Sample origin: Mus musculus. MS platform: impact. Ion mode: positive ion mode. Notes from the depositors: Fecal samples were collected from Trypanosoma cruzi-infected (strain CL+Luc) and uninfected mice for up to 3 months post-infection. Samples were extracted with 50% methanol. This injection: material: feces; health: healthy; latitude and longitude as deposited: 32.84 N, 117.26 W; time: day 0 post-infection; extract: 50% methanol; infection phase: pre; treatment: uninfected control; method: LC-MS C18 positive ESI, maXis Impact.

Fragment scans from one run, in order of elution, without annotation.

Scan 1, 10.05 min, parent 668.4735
87.0487 [47]
99.0850 [59]
108.0897 [52]
115.0795 [49]
117.0952 [100]
133.0901 [53]
137.1115 [29]
157.1256 [57]
175.1364 [83]
177.1156 [28]
233.1793 [45]
313.2025 [40]
389.2540 [57]
417.2665 [29]
424.2752 [29]
435.2604 [28]
438.2860 [29]
439.2782 [34]
447.2951 [53]
449.2729 [31]
493.2997 [34]
497.3229 [31]
505.3369 [63]
563.3728 [45]
593.3836 [28]
621.4199 [46]
665.4357 [43]

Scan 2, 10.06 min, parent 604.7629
99.0842 [43]
115.0798 [43]
117.0950 [100]
137.1111 [44]
157.1258 [49]
175.1360 [68]
233.1785 [58]
331.2114 [36]
371.2411 [34]
389.2521 [80]
402.2610 [51]
419.2562 [35]
433.2766 [58]
447.2930 [91]
491.3191 [60]
505.3367 [78]
518.3450 [41]
563.3748 [95]

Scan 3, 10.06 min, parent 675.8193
115.0796 [14]
117.0948 [31]
133.0893 [18]
151.0889 [14]
157.1275 [12]
175.1362 [19]
186.1275 [13]
313.2034 [12]
374.2308 [14]
377.2186 [13]
380.2490 [13]
389.2525 [27]
403.2540 [24]
409.2689 [12]
432.2703 [23]
433.2779 [14]
435.2587 [13]
438.2875 [16]
447.2936 [34]
461.2946 [25]
490.3134 [16]
505.3347 [18]
519.3359 [14]
621.4211 [14]
673.4479 [18]
673.7717 [13]
673.9531 [77]
674.2077 [100]

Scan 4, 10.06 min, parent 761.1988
99.0850 [45]
115.0807 [33]
117.0956 [68]
157.1259 [36]
175.1370 [51]
233.1780 [40]
313.2004 [36]
380.2495 [59]
389.2528 [51]
409.2710 [92]
409.7701 [40]
438.2896 [100]
438.7908 [73]
447.2928 [69]
467.3107 [93]
467.8132 [52]
496.3309 [97]
496.8357 [56]
505.3347 [62]
525.3522 [59]
525.8532 [39]
554.3738 [62]
554.8713 [59]
563.3747 [36]
621.4136 [53]
679.4586 [51]
737.5003 [50]
746.1606 [37]

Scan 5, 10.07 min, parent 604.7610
117.0960 [90]
175.1354 [61]
313.2031 [41]
331.2094 [51]
375.2350 [42]
389.2555 [78]
433.2780 [55]
447.2950 [100]
505.3403 [72]
549.3633 [44]
563.3803 [70]

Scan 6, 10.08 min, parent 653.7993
81.0365 [22]
87.0490 [35]
99.0855 [29]
108.0907 [42]
115.0796 [41]
117.0952 [77]
137.1109 [36]
157.1082 [27]
157.1257 [40]
175.1369 [79]
233.1789 [41]
333.1885 [28]
389.2538 [50]
391.2302 [23]
405.2494 [27]
419.2635 [22]
433.2845 [22]
446.2865 [23]
447.2957 [51]
449.2728 [23]
475.3125 [25]
505.3392 [52]
563.3735 [32]
621.4200 [28]
637.4155 [25]
651.4236 [26]
651.9393 [68]
652.1906 [100]

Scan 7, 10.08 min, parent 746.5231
81.0361 [26]
87.0501 [42]
99.0847 [46]
108.0907 [46]
115.0805 [60]
117.0948 [100]
133.0900 [46]
137.1113 [32]
157.1267 [59]
166.1325 [33]
175.1371 [69]
233.1787 [47]
432.2723 [27]
447.2948 [35]
468.2984 [24]
505.3338 [28]
621.4169 [36]
679.4604 [28]
697.4718 [28]
697.8052 [24]
731.4895 [25]
737.5018 [27]
743.0058 [31]
743.5010 [81]
743.7494 [71]
744.0013 [61]
744.2580 [24]
744.5021 [29]

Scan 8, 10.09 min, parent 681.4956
115.0792 [9]
117.0954 [17]
133.0883 [9]
157.1270 [8]
175.1369 [12]
377.2169 [8]
389.2490 [18]
403.2516 [9]
432.2756 [10]
438.2936 [9]
447.2945 [19]
490.3183 [9]
505.3407 [11]
519.3323 [8]
548.3549 [8]
563.3773 [15]
609.3783 [7]
621.4194 [11]
667.4215 [9]
677.4506 [8]
677.7839 [67]
678.1176 [100]
678.4520 [84]
678.7882 [34]
678.9411 [9]
679.1214 [14]
679.4541 [36]

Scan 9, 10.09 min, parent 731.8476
99.0861 [40]
108.0904 [42]
115.0790 [42]
117.0957 [100]
133.0906 [61]
157.1271 [66]
175.1365 [96]
177.1161 [43]
233.1768 [50]
319.1768 [37]
388.2404 [44]
395.2570 [36]
403.2499 [47]
405.2487 [45]
432.2739 [47]
447.2910 [45]
461.2961 [39]
468.3003 [43]
637.4158 [43]
651.4263 [39]
682.7899 [49]
683.1324 [69]
683.4708 [42]
728.1558 [42]
728.8234 [43]
729.1429 [49]
729.4938 [44]

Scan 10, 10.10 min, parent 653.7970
87.0490 [41]
99.0852 [26]
108.0898 [34]
115.0796 [38]
117.0955 [86]
157.1276 [30]
175.1370 [46]
233.1794 [24]
313.2003 [27]
389.2529 [44]
391.2333 [32]
405.2491 [21]
409.2679 [22]
417.2690 [25]
446.2857 [25]
447.2944 [53]
449.2789 [27]
463.2893 [22]
496.3327 [19]
504.3274 [19]
505.3385 [48]
563.3754 [31]
565.3586 [20]
621.4225 [38]
651.9384 [65]
652.1907 [100]

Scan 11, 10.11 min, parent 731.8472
87.0479 [45]
89.0647 [45]
99.0852 [54]
115.0801 [81]
117.0953 [100]
133.0902 [67]
157.1265 [71]
175.1364 [76]
177.1171 [45]
233.1767 [63]
381.2410 [39]
403.2497 [44]
421.2444 [40]
433.2791 [54]
460.2993 [39]
461.2959 [42]
477.3056 [39]
482.3183 [38]
490.3108 [52]
497.3187 [42]
677.4480 [46]
682.7867 [53]
695.4634 [39]
709.4709 [46]
725.4750 [41]
729.4918 [43]

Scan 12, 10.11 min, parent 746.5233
87.0488 [46]
99.0854 [50]
108.0911 [56]
115.0792 [67]
117.0957 [100]
133.0891 [47]
157.1281 [73]
166.1317 [31]
175.1376 [98]
186.1294 [33]
233.1779 [62]
433.2806 [31]
447.2984 [49]
505.3365 [71]
563.3827 [48]
607.3997 [31]
621.4229 [50]
668.1213 [39]
679.4595 [48]
717.1538 [50]
731.4912 [41]
731.8275 [61]
737.4991 [51]
743.2562 [35]
743.5019 [91]
743.7527 [58]
744.0040 [49]
744.5153 [38]

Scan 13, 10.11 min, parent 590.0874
87.0486 [53]
99.0849 [38]
108.0909 [45]
115.0789 [31]
117.0943 [71]
137.1123 [37]
157.1254 [35]
175.1368 [60]
233.1749 [25]
313.2040 [29]
331.2140 [32]
389.2525 [63]
390.2538 [31]
433.2789 [28]
447.2960 [85]
467.3121 [25]
491.3228 [28]
505.3320 [94]
563.3749 [63]
587.3845 [39]
587.5499 [100]
587.6376 [39]
587.8935 [27]
588.4157 [39]
588.5536 [50]

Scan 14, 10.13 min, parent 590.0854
81.0355 [32]
108.0907 [36]
115.0802 [28]
117.0947 [92]
157.1276 [46]
175.1368 [40]
313.2033 [29]
389.2524 [82]
409.2726 [31]
429.2841 [28]
438.2906 [34]
447.2943 [100]
505.3390 [93]
506.3375 [28]
563.3795 [66]
587.4001 [28]
587.5463 [93]
587.6339 [33]
588.5517 [50]

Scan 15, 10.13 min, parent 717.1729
87.0491 [46]
89.0649 [39]
99.0848 [60]
108.0892 [41]
115.0800 [53]
117.0951 [100]
133.0891 [44]
157.1267 [54]
175.1375 [64]
233.1775 [38]
405.2497 [43]
417.2675 [44]
446.2909 [45]
447.2913 [40]
463.2888 [39]
468.3039 [39]
504.3307 [42]
535.3493 [36]
668.4474 [33]
713.4857 [35]
714.4821 [35]
715.4675 [49]

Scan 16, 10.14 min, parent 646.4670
99.0844 [41]
115.0801 [40]
117.0950 [80]
133.0905 [42]
157.1251 [40]
175.1370 [69]
186.1283 [36]
313.2002 [42]
359.2234 [37]
380.2469 [53]
388.2464 [62]
388.7450 [36]
389.2509 [89]
405.2461 [62]
409.2669 [71]
417.2681 [69]
438.2910 [72]
446.2887 [70]
447.2960 [100]
463.2890 [42]
467.3133 [36]
475.3098 [76]
504.3255 [42]
504.8316 [41]
505.3365 [56]
533.3491 [43]
563.3774 [47]
644.4296 [42]

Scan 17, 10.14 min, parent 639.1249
87.0489 [42]
99.0852 [38]
108.0905 [86]
115.0797 [41]
117.0952 [100]
137.1115 [42]
157.1270 [59]
175.1363 [75]
186.1261 [32]
233.1785 [47]
313.1996 [26]
347.2097 [31]
389.2521 [77]
405.2514 [34]
419.2632 [43]
447.2950 [78]
505.3357 [63]
563.3774 [51]
564.3781 [28]
593.3863 [26]
621.4254 [35]
635.4196 [35]
635.6688 [60]
635.9188 [33]
636.1757 [26]
636.9360 [34]
637.1857 [49]
637.4343 [35]

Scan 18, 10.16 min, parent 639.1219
87.0497 [33]
99.0842 [40]
108.0902 [42]
115.0795 [43]
117.0948 [100]
137.1110 [30]
157.1256 [62]
175.1378 [52]
233.1787 [29]
313.2009 [38]
371.2422 [27]
389.2540 [79]
395.2551 [32]
419.2636 [31]
447.2947 [83]
453.2956 [34]
463.2885 [30]
482.3136 [30]
487.3269 [27]
505.3358 [58]
535.3459 [30]
563.3794 [52]
593.3917 [30]
621.4205 [51]
635.4152 [28]
635.6686 [35]
637.1882 [55]
637.4301 [54]

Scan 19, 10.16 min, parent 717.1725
99.0849 [90]
108.0898 [41]
115.0792 [77]
117.0954 [100]
133.0899 [67]
157.1262 [54]
175.1365 [83]
177.1163 [53]
233.1776 [71]
313.1990 [43]
389.2589 [54]
419.2631 [48]
424.2719 [43]
447.2945 [60]
477.3093 [44]
483.3057 [48]
490.3128 [47]
505.3334 [41]
563.3820 [54]
623.4036 [40]
637.4069 [41]
651.4347 [44]
679.4608 [44]
681.4421 [41]

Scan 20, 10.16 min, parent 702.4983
87.0484 [33]
99.0850 [28]
108.0897 [33]
115.0792 [33]
117.0959 [54]
157.1267 [31]
175.1371 [37]
233.1779 [24]
405.2464 [22]
419.2625 [24]
424.2751 [28]
446.2856 [24]
447.2998 [29]
453.2951 [32]
477.3040 [26]
533.3454 [24]
563.3765 [27]
653.7788 [31]
654.1165 [25]
683.1309 [27]
683.4605 [24]
698.9913 [45]
699.4749 [100]
699.7237 [56]
699.9761 [55]
700.1489 [25]
700.2229 [47]
700.4799 [29]

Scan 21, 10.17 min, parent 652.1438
108.0897 [32]
117.0946 [84]
157.1276 [29]
175.1368 [42]
233.1783 [37]
389.2522 [77]
405.2479 [39]
417.2679 [29]
438.2926 [34]
446.2885 [34]
446.7907 [28]
447.2945 [46]
463.2906 [28]
475.3085 [33]
504.3280 [46]
505.3365 [68]
562.3706 [32]
563.3753 [52]
621.4193 [54]
637.4159 [40]
648.4343 [29]
648.7656 [89]
649.1018 [100]
649.4355 [80]
649.9239 [31]

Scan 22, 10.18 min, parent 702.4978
87.0488 [34]
99.0852 [52]
115.0787 [49]
117.0951 [92]
133.0899 [34]
157.1254 [50]
175.1368 [53]
233.1767 [28]
389.2525 [26]
405.2431 [30]
417.2639 [25]
421.2432 [24]
424.2749 [30]
447.2932 [41]
519.3364 [26]
533.3474 [27]
563.3754 [29]
621.4161 [25]
637.4091 [28]
679.4620 [30]
695.4564 [26]
698.9872 [39]
699.4723 [94]
699.7194 [73]
699.9733 [100]
700.2264 [53]
700.4679 [42]
700.7178 [28]

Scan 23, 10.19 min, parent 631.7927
115.0805 [29]
117.0949 [83]
175.1358 [51]
313.2030 [39]
361.2213 [60]
366.2336 [49]
371.2448 [36]
380.2496 [76]
389.2533 [62]
395.2546 [66]
395.7578 [38]
409.2686 [66]
409.7702 [30]
419.2651 [81]
424.2741 [68]
424.7751 [38]
438.2903 [57]
447.2939 [100]
453.2957 [67]
467.3122 [32]
477.3058 [49]
482.3170 [54]
482.8189 [35]
505.3334 [43]
511.3395 [36]
535.3477 [30]
621.4175 [32]
629.4229 [31]

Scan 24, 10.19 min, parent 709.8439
99.0865 [31]
117.0948 [63]
133.0902 [38]
157.1260 [33]
175.1360 [48]
233.1776 [43]
389.2538 [33]
425.2659 [37]
431.2829 [31]
447.2920 [36]
454.2872 [45]
461.2946 [28]
483.3080 [42]
490.3130 [28]
505.3369 [32]
512.3278 [41]
541.3483 [45]
563.3768 [31]
653.4417 [85]
653.7762 [100]
654.1139 [43]
654.4399 [30]
679.4606 [30]
687.4631 [33]
687.7996 [39]
707.4642 [53]
707.8013 [35]
708.1368 [30]

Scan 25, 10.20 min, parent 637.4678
108.0899 [22]
117.0959 [29]
157.1258 [19]
175.1361 [31]
186.1274 [18]
380.2508 [22]
389.2511 [28]
409.2666 [18]
419.2654 [20]
424.2749 [19]
438.2872 [19]
447.2943 [46]
453.2959 [18]
477.3044 [17]
505.3373 [32]
535.3456 [17]
563.3799 [30]
593.3879 [21]
621.4177 [25]
634.0938 [19]
634.4291 [23]
634.7568 [18]
634.9171 [77]
635.1669 [100]
635.4188 [91]
635.6664 [48]

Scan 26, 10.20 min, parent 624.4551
87.0491 [4]
99.0841 [4]
108.0898 [6]
115.0781 [4]
117.0956 [7]
137.1124 [4]
157.1269 [4]
175.1359 [5]
233.1772 [4]
361.2226 [3]
389.2504 [4]
447.2932 [8]
477.9907 [6]
505.3355 [7]
540.0051 [10]
558.0189 [5]
563.3795 [5]
621.4188 [7]
622.0297 [100]

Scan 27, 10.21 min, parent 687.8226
87.0486 [37]
99.0849 [28]
108.0909 [24]
115.0797 [38]
117.0952 [66]
157.1247 [32]
175.1366 [57]
233.1787 [28]
331.2159 [25]
361.2195 [21]
389.2515 [26]
405.2461 [22]
419.2634 [32]
424.2737 [32]
435.2578 [21]
447.2946 [28]
477.3017 [22]
563.3770 [21]
671.6915 [30]
679.4682 [24]
684.4625 [46]
684.7172 [44]
684.9663 [88]
685.1301 [22]
685.2155 [100]
685.4612 [93]
685.7126 [50]
685.9648 [30]

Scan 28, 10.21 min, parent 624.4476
87.0489 [4]
99.0851 [6]
108.0915 [5]
115.0807 [4]
117.0947 [8]
137.1117 [3]
157.1253 [5]
175.1372 [6]
233.1785 [4]
389.2530 [4]
433.2807 [4]
447.2930 [6]
477.3006 [3]
477.9915 [4]
505.3360 [4]
540.0065 [10]
558.0195 [5]
563.3735 [3]
621.4197 [8]
622.0290 [100]

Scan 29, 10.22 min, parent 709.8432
115.0804 [38]
117.0952 [80]
133.0899 [42]
157.1256 [38]
175.1362 [52]
313.1978 [32]
363.2019 [38]
367.2255 [42]
380.2502 [40]
389.2511 [51]
396.2433 [44]
409.2671 [35]
425.2640 [41]
447.2954 [69]
454.2859 [71]
483.3032 [55]
505.3356 [55]
512.3291 [52]
541.3499 [47]
563.3812 [45]
621.4223 [38]
653.4249 [38]
653.7751 [48]
687.4632 [99]
687.7986 [100]
688.1335 [84]
707.4682 [45]
707.7981 [36]

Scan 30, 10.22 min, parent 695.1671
115.0794 [44]
117.0956 [100]
133.0910 [54]
157.1253 [51]
175.1371 [48]
233.1794 [54]
374.2305 [51]
377.2188 [42]
389.2529 [50]
403.2529 [69]
432.2726 [56]
433.2765 [47]
435.2621 [47]
439.2849 [51]
447.2956 [74]
461.2906 [44]
468.3022 [63]
490.3139 [67]
497.3195 [43]
519.3290 [46]
548.3568 [46]
638.7643 [73]
639.1005 [86]
639.4341 [65]
692.4623 [53]
692.7950 [47]
693.1346 [51]
693.4591 [97]

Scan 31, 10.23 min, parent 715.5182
99.0849 [12]
115.0796 [11]
117.0957 [20]
157.1262 [12]
175.1377 [16]
233.1775 [10]
313.2013 [13]
371.2424 [10]
380.2480 [11]
389.2537 [20]
396.2430 [12]
425.2641 [12]
447.2946 [20]
454.2846 [14]
483.3058 [14]
505.3334 [18]
512.3289 [12]
563.3760 [14]
570.3694 [10]
621.4194 [13]
679.4595 [16]
687.7999 [12]
711.4523 [15]
711.8046 [48]
712.1412 [100]
712.4734 [69]
712.8087 [29]
713.1423 [16]

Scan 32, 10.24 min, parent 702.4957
87.0492 [29]
108.0908 [26]
115.0788 [24]
117.0943 [57]
133.0890 [26]
175.1372 [47]
389.2537 [38]
409.2724 [30]
432.2703 [40]
447.2943 [57]
461.2927 [43]
490.3132 [30]
505.3350 [34]
519.3323 [27]
563.3754 [29]
621.4189 [39]
679.4600 [29]
699.4771 [69]
699.7229 [100]
699.9752 [61]
700.2219 [48]
700.4753 [32]

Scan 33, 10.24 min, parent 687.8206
87.0492 [40]
99.0844 [39]
108.0899 [30]
115.0797 [46]
117.0948 [83]
157.1267 [59]
175.1369 [62]
233.1799 [52]
389.2483 [42]
391.2319 [34]
409.2659 [35]
433.2823 [36]
447.2946 [70]
453.3012 [41]
468.2990 [35]
482.3177 [38]
505.3371 [57]
563.3781 [49]
621.4256 [37]
679.4629 [31]
681.4401 [32]
684.4698 [45]
684.7164 [58]
684.9639 [67]
685.2120 [87]
685.4642 [100]
685.7109 [39]
685.9657 [31]

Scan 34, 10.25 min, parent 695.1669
117.0952 [100]
157.1264 [42]
175.1359 [58]
319.1764 [38]
351.2260 [39]
374.2333 [39]
375.2370 [40]
377.2159 [42]
380.2460 [61]
389.2520 [57]
403.2544 [59]
409.2704 [48]
432.2722 [87]
432.7745 [38]
438.2880 [54]
447.2953 [63]
461.2934 [67]
461.7933 [48]
467.3137 [42]
490.3168 [61]
505.3376 [47]
519.3356 [57]
563.3770 [40]
577.3787 [39]
638.7637 [38]
639.1010 [38]
692.7901 [38]
693.4569 [51]

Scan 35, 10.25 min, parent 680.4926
115.0791 [48]
117.0954 [98]
133.0900 [63]
157.1279 [51]
175.1378 [62]
233.1777 [44]
373.2410 [46]
381.2394 [45]
389.2531 [68]
391.2343 [45]
409.2699 [58]
417.2697 [63]
433.2778 [44]
438.2890 [49]
439.2797 [48]
446.2868 [43]
447.2943 [77]
453.2931 [48]
468.3022 [65]
482.3163 [48]
497.3225 [57]
505.3389 [63]
624.0936 [68]
676.9803 [45]
677.4506 [100]
677.7799 [75]
678.1219 [56]
678.4560 [75]

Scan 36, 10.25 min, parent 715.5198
117.0952 [23]
133.0887 [9]
157.1269 [14]
175.1380 [15]
389.2538 [20]
425.2652 [12]
447.2929 [17]
454.2846 [9]
467.3120 [9]
483.2997 [9]
496.3341 [10]
505.3359 [17]
512.3256 [13]
541.3524 [13]
563.3812 [13]
621.4178 [16]
653.4103 [9]
679.4594 [17]
687.4616 [14]
687.7998 [23]
688.4670 [10]
711.4547 [11]
711.8052 [58]
712.1433 [100]
712.4754 [86]
712.8092 [30]
713.1484 [18]
713.4758 [10]

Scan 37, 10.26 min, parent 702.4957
99.0843 [22]
115.0793 [28]
117.0954 [42]
133.0911 [24]
175.1351 [30]
233.1774 [25]
313.2023 [26]
377.2177 [24]
389.2488 [38]
403.2521 [32]
409.2697 [26]
432.2747 [23]
438.2920 [25]
447.2948 [52]
461.2933 [36]
490.3157 [30]
505.3357 [39]
519.3339 [33]
563.3787 [34]
621.4208 [36]
667.4246 [26]
679.4615 [36]
687.4664 [30]
699.4767 [98]
699.7242 [100]
699.9732 [93]
700.2240 [67]
700.4782 [33]

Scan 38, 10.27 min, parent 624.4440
117.0957 [6]
175.1379 [4]
375.2390 [4]
380.2527 [3]
389.2531 [7]
402.2624 [3]
431.2773 [4]
433.2782 [4]
447.2966 [7]
491.3233 [4]
505.3340 [5]
540.0085 [10]
558.0175 [5]
563.3770 [4]
607.4049 [4]
621.4213 [10]
622.0316 [100]

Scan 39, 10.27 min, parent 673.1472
87.0486 [25]
108.0903 [18]
115.0798 [23]
117.0952 [40]
133.0905 [16]
157.1278 [24]
175.1366 [24]
233.1785 [14]
347.2042 [17]
389.2529 [22]
391.2306 [14]
405.2481 [14]
417.2646 [14]
431.2816 [17]
433.2798 [16]
446.2913 [15]
447.2910 [32]
453.2974 [13]
505.3334 [19]
507.3196 [12]
563.3760 [13]
621.4204 [25]
671.4404 [100]

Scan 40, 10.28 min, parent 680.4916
117.0955 [100]
157.1265 [38]
175.1364 [65]
186.1264 [43]
313.2000 [43]
333.1895 [37]
380.2532 [45]
381.2390 [48]
389.2532 [62]
391.2319 [49]
409.2698 [55]
410.2588 [59]
417.2675 [37]
433.2802 [38]
438.2851 [75]
439.2822 [70]
447.2972 [85]
467.3098 [39]
468.3007 [88]
489.3237 [41]
496.3318 [38]
497.3239 [55]
504.3311 [37]
505.3349 [41]
526.3414 [45]
677.4526 [55]
678.1178 [41]
678.4559 [53]

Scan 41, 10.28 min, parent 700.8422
117.0952 [15]
157.1275 [9]
175.1388 [11]
319.1739 [8]
374.2281 [8]
377.2150 [8]
380.2531 [9]
389.2526 [16]
432.2733 [10]
438.2874 [9]
447.2944 [17]
461.2907 [10]
467.3058 [10]
490.3145 [9]
505.3354 [11]
519.3368 [9]
563.3773 [13]
621.4211 [12]
667.4301 [7]
672.7883 [8]
679.4614 [9]
697.1310 [60]
697.4659 [100]
697.8026 [65]
698.1354 [34]
698.4744 [17]
698.8042 [8]
698.9907 [7]

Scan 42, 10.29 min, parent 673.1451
87.0487 [44]
99.0859 [35]
108.0910 [48]
115.0791 [45]
117.0959 [68]
157.1255 [41]
175.1375 [54]
233.1764 [27]
313.1986 [26]
380.2498 [25]
388.2467 [29]
389.2518 [59]
405.2527 [33]
409.2716 [25]
417.2700 [34]
446.2891 [38]
447.2946 [54]
449.2738 [27]
463.2894 [24]
504.3269 [43]
505.3347 [60]
563.3732 [40]
621.4197 [37]
671.4417 [100]

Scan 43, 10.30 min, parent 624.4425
117.0947 [5]
175.1363 [3]
389.2538 [7]
402.2530 [3]
431.2864 [3]
433.2798 [4]
447.2950 [4]
460.2946 [3]
477.9933 [3]
491.3224 [4]
505.3353 [6]
540.0078 [12]
558.0182 [5]
607.4017 [3]
621.4219 [7]
622.0295 [100]

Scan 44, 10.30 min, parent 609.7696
87.0477 [28]
99.0858 [28]
108.0888 [43]
115.0797 [29]
117.0951 [100]
137.1102 [27]
157.1068 [30]
157.1261 [29]
175.1374 [50]
233.1804 [26]
389.2528 [76]
409.2664 [36]
438.2853 [24]
447.2959 [69]
467.3137 [31]
505.3352 [64]
563.3752 [41]
608.0756 [24]

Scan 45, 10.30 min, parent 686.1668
115.0789 [13]
117.0956 [27]
175.1373 [15]
186.1284 [12]
371.2437 [14]
381.2422 [13]
389.2546 [26]
410.2651 [13]
439.2794 [20]
447.2957 [25]
467.3108 [12]
468.3020 [15]
497.3242 [12]
505.3351 [23]
526.3452 [12]
563.3764 [23]
621.4238 [20]
623.3970 [11]
679.4621 [26]
681.4424 [13]
682.4523 [59]
682.6973 [16]
682.7900 [100]
682.9548 [17]
683.1240 [64]
683.2005 [14]
683.4612 [43]
683.7935 [22]

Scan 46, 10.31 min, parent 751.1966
89.0639 [34]
99.0853 [58]
108.0912 [36]
115.0797 [44]
117.0949 [100]
133.0900 [39]
157.1261 [49]
175.1367 [65]
233.1794 [48]
313.2005 [32]
419.2625 [34]
439.2858 [31]
446.2873 [34]
447.2932 [51]
475.3127 [50]
482.3186 [35]
497.3212 [35]
505.3243 [34]
563.3721 [36]
672.7898 [50]
673.1188 [43]
697.1313 [31]
697.4651 [33]
702.1362 [45]
702.4780 [32]
702.8121 [37]
709.4761 [37]
749.5205 [75]

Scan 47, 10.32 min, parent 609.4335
108.0902 [37]
117.0948 [61]
175.1365 [40]
233.1782 [33]
331.2100 [31]
380.2533 [29]
389.2523 [80]
409.2677 [35]
438.2906 [38]
447.2943 [100]
467.3145 [40]
505.3355 [89]
563.3732 [49]

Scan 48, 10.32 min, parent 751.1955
99.0839 [35]
108.0908 [28]
115.0806 [34]
117.0948 [100]
133.0908 [43]
157.1246 [52]
175.1361 [56]
366.2309 [27]
424.2743 [28]
447.2900 [34]
461.2941 [29]
475.3121 [26]
477.3085 [30]
490.3200 [26]
505.3336 [34]
548.3520 [27]
563.3737 [32]
593.3862 [27]
621.4012 [28]
637.4070 [25]
672.7891 [29]
679.4694 [42]
702.1418 [31]
708.4667 [33]
736.1631 [36]
736.4907 [35]
737.5070 [25]
749.5182 [76]

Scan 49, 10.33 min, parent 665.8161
117.0954 [39]
175.1356 [19]
347.2065 [17]
351.2271 [17]
359.2253 [21]
380.2483 [18]
388.2442 [24]
389.2520 [33]
405.2466 [31]
409.2673 [28]
417.2674 [39]
424.2736 [20]
438.2929 [25]
446.2884 [26]
446.7899 [20]
447.2953 [39]
453.2952 [17]
467.3113 [28]
475.3059 [24]
504.3311 [28]
505.3354 [21]
533.3499 [15]
563.3762 [16]
662.9477 [56]
663.1977 [91]
663.4495 [100]
663.6999 [41]
663.9485 [25]

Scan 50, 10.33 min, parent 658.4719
87.0486 [34]
108.0907 [56]
115.0797 [33]
117.0957 [100]
157.1261 [28]
175.1373 [58]
186.1262 [28]
233.1777 [56]
313.2027 [25]
361.2253 [28]
380.2459 [38]
389.2507 [66]
395.2514 [30]
405.2438 [26]
424.2690 [25]
438.2874 [31]
447.2921 [75]
477.3023 [27]
482.3170 [24]
505.3366 [39]
535.3420 [26]
563.3719 [36]
621.4177 [40]
651.4258 [36]
656.4275 [29]

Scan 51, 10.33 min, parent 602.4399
117.0941 [54]
157.1060 [21]
175.1355 [42]
186.1283 [32]
313.1997 [36]
331.2115 [38]
342.2198 [21]
351.2284 [38]
351.7270 [25]
371.2423 [36]
380.2486 [78]
380.7495 [33]
389.2526 [78]
390.2552 [22]
409.2691 [87]
409.7695 [43]
438.2885 [73]
438.7908 [29]
447.2949 [100]
448.2957 [22]
467.3149 [49]
467.8098 [31]
487.3238 [23]
496.3316 [43]
496.8312 [31]
505.3372 [68]
525.3535 [37]
563.3765 [23]
